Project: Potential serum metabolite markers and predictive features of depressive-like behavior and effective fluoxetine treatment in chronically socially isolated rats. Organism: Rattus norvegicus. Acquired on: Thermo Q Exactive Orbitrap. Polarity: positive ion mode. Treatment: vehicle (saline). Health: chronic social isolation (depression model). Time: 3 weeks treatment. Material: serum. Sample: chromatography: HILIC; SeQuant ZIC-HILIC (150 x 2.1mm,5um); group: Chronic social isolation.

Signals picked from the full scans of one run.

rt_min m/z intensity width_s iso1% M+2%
19.81 368.4238 1.8e4 23 - -
19.81 164.0665 1.7e4 39 - -
19.87 90.0548 7.1e5 20 - -
19.87 83.0802 4.8e4 56 - -
19.87 238.0266 2.0e4 33 - -
19.87 108.0572 2.0e4 376 - -
19.92 125.9856 4.6e5 13 - -
19.92 186.1120 1.9e4 30 - -
19.97 220.9341 5.3e4 69 - -
19.97 242.9247 1.7e4 46 - -
20.03 186.0182 1.7e5 46 - -
20.03 193.9733 1.5e5 63 - -
20.03 159.1488 1.5e5 16 - -
20.08 139.0176 1.5e6 43 4 -
20.08 125.9857 7.1e5 30 3 -
20.08 122.5469 3.2e5 36 - -
20.08 102.0336 2.8e5 39 - -
20.08 180.0440 2.0e5 39 - -
20.08 140.0013 2.0e5 36 - -
20.08 171.0053 1.8e5 39 - -
20.08 296.9698 1.5e5 30 - -
20.08 227.0334 1.5e5 39 - -
20.08 213.0178 9.8e4 39 - -
20.08 168.0099 6.7e4 39 - -
20.08 255.9433 6.5e4 30 - -
20.08 340.9960 5.8e4 36 - -
20.08 143.9965 4.4e4 43 - -
20.08 225.0289 4.2e4 46 - -
20.08 212.0317 4.0e4 36 - -
20.08 123.0487 3.9e4 39 - -
20.08 241.0490 3.8e4 36 - -
20.08 200.0225 3.6e4 36 - -
20.08 310.9853 3.6e4 26 - -
20.08 102.5352 3.5e4 36 - -
20.08 200.0338 3.4e4 46 - -
20.08 143.0106 3.1e4 36 - -
20.08 184.0025 3.0e4 49 - -
20.08 323.9306 2.8e4 30 - -
20.08 154.0045 2.7e4 39 - -
20.08 269.9590 2.5e4 26 - -
20.08 133.0632 2.4e4 142 - -
20.08 199.0385 2.2e4 30 - -
20.08 166.1223 2.0e4 158 - -
20.08 157.1332 2.0e4 36 - -
20.08 276.1950 2.0e4 310 - -
20.08 98.9747 2.0e4 30 - -
20.08 198.0103 1.7e4 36 - -
20.08 270.1904 1.7e4 49 - -
20.08 195.1376 1.7e4 56 - -
20.08 170.0085 1.7e4 16 - -
20.14 97.9911 1.8e5 36 - -
20.14 186.0070 8.5e4 36 - -
20.14 174.1597 6.5e4 30 - -
20.14 84.9591 5.4e4 43 - -
20.14 111.0389 2.5e4 36 - -
20.14 81.5202 2.4e4 39 - -
20.14 175.0022 2.0e4 36 - -
20.19 299.9695 5.0e4 39 - -
20.19 167.0051 4.8e4 53 - -
20.19 142.0972 4.1e4 16 - -
20.19 124.0823 2.2e4 304 - -
20.19 167.0025 2.1e4 33 - -
20.19 209.0362 2.0e4 30 - -
20.25 60.0558 3.2e5 201 - -
20.25 222.0545 2.1e5 39 10 -
20.25 185.0233 8.8e4 39 - -
20.25 167.0067 4.6e4 26 - -
20.25 312.9422 3.3e4 49 - -
20.25 148.0965 3.3e4 468 - -
20.25 207.9889 3.3e4 46 - -
20.25 326.9300 3.2e4 39 - -
20.25 234.9495 2.2e4 39 - -
20.25 223.1061 1.7e4 33 - -
20.30 90.0912 6.9e5 294 - -
20.30 209.0423 1.5e5 43 - -
20.30 83.0398 4.9e4 49 - -
20.30 370.9563 2.6e4 46 - -
20.30 174.0814 2.6e4 162 - -
20.30 237.9993 2.5e4 73 - -
20.30 288.9209 2.3e4 69 - -
20.30 73.0840 2.2e4 49 - -
20.30 152.0996 2.0e4 224 - -
20.30 101.0609 1.9e4 76 - -
20.30 438.9434 1.7e4 20 - -
20.36 149.0230 2.0e4 264 - -
20.36 121.0645 1.7e4 56 - -
20.41 132.1017 7.8e5 20 - -
20.41 144.9818 7.4e5 23 - -
20.41 90.0912 7.1e5 26 - -
20.41 130.1588 6.3e5 116 11 -
20.41 90.0548 6.3e5 56 - -
20.41 103.1228 4.6e5 16 - -
20.41 114.0911 3.0e5 142 - -
20.41 88.1119 1.8e5 602 - -
20.41 238.1088 5.4e4 303 - -
20.41 158.1537 3.9e4 73 - -
20.41 264.9600 2.7e4 96 - -
20.41 238.0820 2.2e4 20 - -
20.41 238.1183 2.1e4 53 - -
20.41 392.2863 2.0e4 294 - -
